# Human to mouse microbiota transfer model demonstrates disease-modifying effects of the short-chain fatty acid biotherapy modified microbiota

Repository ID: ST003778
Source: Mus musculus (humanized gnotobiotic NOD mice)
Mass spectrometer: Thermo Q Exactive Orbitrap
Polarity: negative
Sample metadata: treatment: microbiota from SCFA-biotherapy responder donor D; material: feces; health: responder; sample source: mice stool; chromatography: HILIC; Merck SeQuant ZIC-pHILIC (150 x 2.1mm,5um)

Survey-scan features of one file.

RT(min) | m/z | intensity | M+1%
11.47 | 236.024 | 3.5e5 | -
11.47 | 284.126 | 3.0e5 | -
11.49 | 267.047 | 8.0e5 | -
11.50 | 327.072 | 1.5e6 | 21
11.50 | 150.042 | 3.7e5 | -
11.52 | 292.050 | 1.3e6 | -
11.52 | 313.105 | 1.0e6 | -
11.52 | 325.153 | 5.7e5 | -
11.52 | 185.093 | 5.3e5 | -
11.52 | 202.120 | 3.7e5 | -
11.52 | 87.009 | 3.1e5 | -
11.53 | 172.062 | 1.3e6 | -
11.53 | 143.059 | 6.8e5 | -
11.53 | 740.493 | 5.5e5 | -
11.53 | 223.046 | 3.5e5 | -
11.53 | 165.077 | 3.4e5 | -
11.53 | 326.088 | 3.0e5 | -
11.55 | 186.077 | 9.4e5 | -
11.55 | 389.174 | 6.4e5 | -
11.55 | 258.110 | 6.3e5 | -
11.55 | 353.083 | 5.4e5 | -
11.56 | 514.324 | 2.0e6 | 30
11.56 | 121.029 | 5.2e5 | -
11.56 | 184.098 | 4.9e5 | -
11.56 | 169.018 | 4.2e5 | -
11.56 | 355.151 | 3.4e5 | -
11.58 | 343.162 | 2.7e6 | -
11.58 | 411.204 | 5.6e5 | -
11.58 | 171.029 | 3.1e5 | -
11.60 | 216.113 | 2.2e6 | -
11.60 | 259.130 | 2.1e6 | 15
11.60 | 197.045 | 1.3e6 | 13
11.60 | 225.065 | 7.4e5 | -
11.60 | 275.089 | 6.0e5 | -
11.60 | 203.013 | 5.9e5 | -
11.60 | 170.057 | 5.8e5 | -
11.60 | 290.054 | 3.4e5 | -
11.60 | 410.131 | 3.3e5 | -
11.61 | 285.094 | 1.4e6 | -
11.61 | 234.078 | 5.6e5 | -
11.61 | 146.966 | 4.6e5 | -
11.61 | 256.167 | 4.4e5 | -
11.61 | 310.094 | 3.6e5 | -
11.61 | 191.020 | 3.5e5 | -
11.61 | 238.095 | 3.4e5 | -
11.61 | 222.070 | 3.1e5 | -
11.63 | 253.035 | 2.6e6 | 15
11.63 | 283.079 | 1.8e6 | -
11.63 | 254.115 | 3.7e5 | -
11.63 | 276.049 | 3.5e5 | -
11.63 | 314.072 | 3.1e5 | -
11.64 | 128.035 | 2.8e6 | 8
11.64 | 187.109 | 1.3e6 | -
11.64 | 198.088 | 6.6e5 | -
11.64 | 345.098 | 6.0e5 | -
11.64 | 249.109 | 4.6e5 | -
11.64 | 344.165 | 4.3e5 | -
11.64 | 146.082 | 3.6e5 | -
11.64 | 369.166 | 2.8e5 | -
11.66 | 220.082 | 1.0e6 | -
11.66 | 365.143 | 3.1e5 | -
11.67 | 147.030 | 1.6e6 | -
11.67 | 129.019 | 1.0e6 | -
11.69 | 288.071 | 1.2e6 | 12
11.69 | 209.046 | 5.0e5 | -
11.69 | 228.051 | 4.6e5 | -
11.69 | 216.060 | 3.8e5 | -
11.69 | 351.087 | 3.7e5 | -
11.69 | 384.188 | 3.0e5 | -
11.69 | 339.119 | 2.8e5 | -
11.70 | 330.105 | 6.3e5 | -
11.70 | 321.078 | 5.2e5 | -
11.70 | 165.056 | 3.8e5 | -
11.72 | 131.035 | 8.6e5 | -
11.72 | 269.078 | 6.7e5 | -
11.72 | 415.171 | 4.3e5 | -
11.72 | 355.116 | 4.1e5 | -
11.72 | 320.078 | 3.9e5 | -
11.72 | 164.035 | 3.3e5 | -
11.72 | 206.083 | 3.2e5 | -
11.72 | 247.046 | 3.2e5 | -
11.72 | 206.075 | 3.2e5 | -
11.72 | 293.072 | 3.0e5 | -
11.73 | 223.101 | 3.4e5 | -
11.75 | 175.072 | 1.3e6 | -
11.75 | 172.991 | 8.5e5 | -
11.75 | 133.051 | 8.2e5 | -
11.75 | 263.023 | 5.3e5 | -
11.75 | 132.067 | 3.0e5 | -
11.76 | 311.088 | 4.0e5 | -
11.78 | 329.147 | 1.2e6 | -
11.78 | 347.147 | 1.1e6 | 16
11.78 | 180.041 | 5.6e5 | -
11.78 | 344.098 | 4.6e5 | -
11.78 | 258.075 | 3.7e5 | -
11.78 | 295.088 | 3.3e5 | -
11.78 | 189.040 | 3.0e5 | -
11.79 | 513.194 | 4.5e5 | -
11.79 | 309.082 | 4.2e5 | -
11.79 | 241.072 | 3.5e5 | -
11.79 | 263.097 | 3.0e5 | -
11.81 | 256.082 | 9.2e5 | -
11.81 | 511.178 | 4.1e5 | -
11.81 | 339.192 | 3.1e5 | -
11.82 | 274.141 | 1.8e6 | 16
11.82 | 211.072 | 4.4e5 | -
11.84 | 319.115 | 1.2e6 | -
11.84 | 349.162 | 7.6e5 | -
11.84 | 313.056 | 5.3e5 | -
11.84 | 173.008 | 5.2e5 | -
11.84 | 453.151 | 4.7e5 | 37
11.84 | 210.992 | 3.7e5 | -
11.84 | 289.056 | 3.6e5 | -
11.84 | 123.045 | 3.3e5 | -
11.84 | 298.092 | 3.3e5 | -
11.85 | 299.125 | 4.3e5 | -
11.85 | 326.060 | 3.1e5 | -
11.85 | 152.029 | 3.1e5 | -
11.85 | 110.036 | 2.7e5 | -
11.87 | 264.061 | 5.3e5 | -
11.87 | 359.063 | 3.0e5 | -
11.87 | 515.198 | 2.8e5 | -
11.88 | 182.057 | 1.4e6 | -
11.88 | 217.036 | 4.8e5 | -
11.88 | 251.056 | 3.2e5 | -
11.90 | 220.040 | 2.9e6 | 8
11.90 | 251.077 | 1.9e6 | -
11.90 | 152.996 | 1.3e6 | -
11.90 | 279.135 | 4.2e5 | -
11.90 | 368.098 | 4.1e5 | -
11.90 | 306.064 | 3.4e5 | -
11.90 | 225.099 | 2.8e5 | -
11.91 | 220.062 | 7.8e5 | -
11.91 | 138.067 | 6.9e5 | -
11.91 | 137.061 | 5.4e5 | -
11.91 | 290.061 | 4.3e5 | -
11.91 | 283.987 | 3.9e5 | -
11.91 | 563.139 | 3.4e5 | -
11.91 | 371.145 | 3.1e5 | -
11.91 | 226.083 | 2.8e5 | -
11.91 | 577.187 | 2.8e5 | -
11.93 | 214.072 | 2.9e6 | 13
11.93 | 250.039 | 1.1e6 | -
11.93 | 273.109 | 8.7e5 | -
11.93 | 234.038 | 6.5e5 | -
11.93 | 414.140 | 2.9e5 | -
11.94 | 312.070 | 1.6e6 | 15
11.94 | 218.067 | 1.5e6 | -
11.94 | 317.082 | 6.5e5 | -
11.94 | 311.138 | 5.5e5 | -
11.94 | 432.150 | 3.6e5 | -
11.94 | 165.077 | 3.4e5 | -
11.94 | 150.017 | 2.8e5 | -
11.96 | 581.183 | 6.5e5 | -
11.96 | 544.187 | 3.0e5 | -
11.96 | 418.106 | 2.8e5 | -
11.98 | 505.167 | 6.8e5 | -
11.98 | 399.150 | 3.6e5 | -
11.98 | 303.145 | 3.1e5 | -
11.98 | 150.056 | 3.1e5 | -
11.99 | 178.051 | 1.3e6 | -
11.99 | 187.061 | 8.7e5 | -
11.99 | 425.167 | 4.5e5 | -
12.01 | 417.103 | 1.4e6 | -
12.01 | 374.070 | 6.8e5 | -
12.01 | 232.028 | 6.6e5 | -
12.01 | 290.054 | 5.6e5 | -
12.01 | 364.124 | 5.2e5 | -
12.01 | 213.077 | 4.0e5 | -
12.01 | 282.061 | 3.7e5 | -
12.01 | 304.041 | 3.4e5 | -
12.02 | 253.093 | 2.4e6 | 11
12.02 | 176.035 | 1.4e6 | -
12.02 | 321.061 | 5.5e5 | -
12.02 | 260.040 | 4.9e5 | -
12.02 | 244.021 | 4.5e5 | -
12.02 | 215.140 | 3.9e5 | -
12.02 | 183.041 | 3.6e5 | -
12.02 | 113.036 | 3.2e5 | -
12.04 | 274.055 | 9.8e5 | -
12.04 | 255.051 | 3.7e5 | -
12.05 | 203.067 | 1.6e6 | -
12.05 | 162.031 | 1.1e6 | -
12.05 | 206.067 | 4.5e5 | -
12.07 | 243.099 | 3.9e5 | -
12.07 | 205.054 | 3.8e5 | -
12.07 | 303.108 | 3.3e5 | -
12.07 | 208.084 | 3.0e5 | -
12.08 | 243.124 | 1.2e6 | -
12.08 | 160.040 | 6.2e5 | -
12.08 | 162.077 | 5.6e5 | -
12.08 | 305.021 | 4.6e5 | -
12.08 | 208.061 | 3.9e5 | -
12.08 | 243.062 | 3.3e5 | -
12.08 | 132.030 | 2.9e5 | -
12.10 | 204.030 | 2.9e6 | -
12.10 | 119.035 | 8.7e5 | -
12.10 | 185.057 | 7.6e5 | -
12.10 | 440.140 | 5.0e5 | -
12.11 | 244.046 | 2.4e6 | -
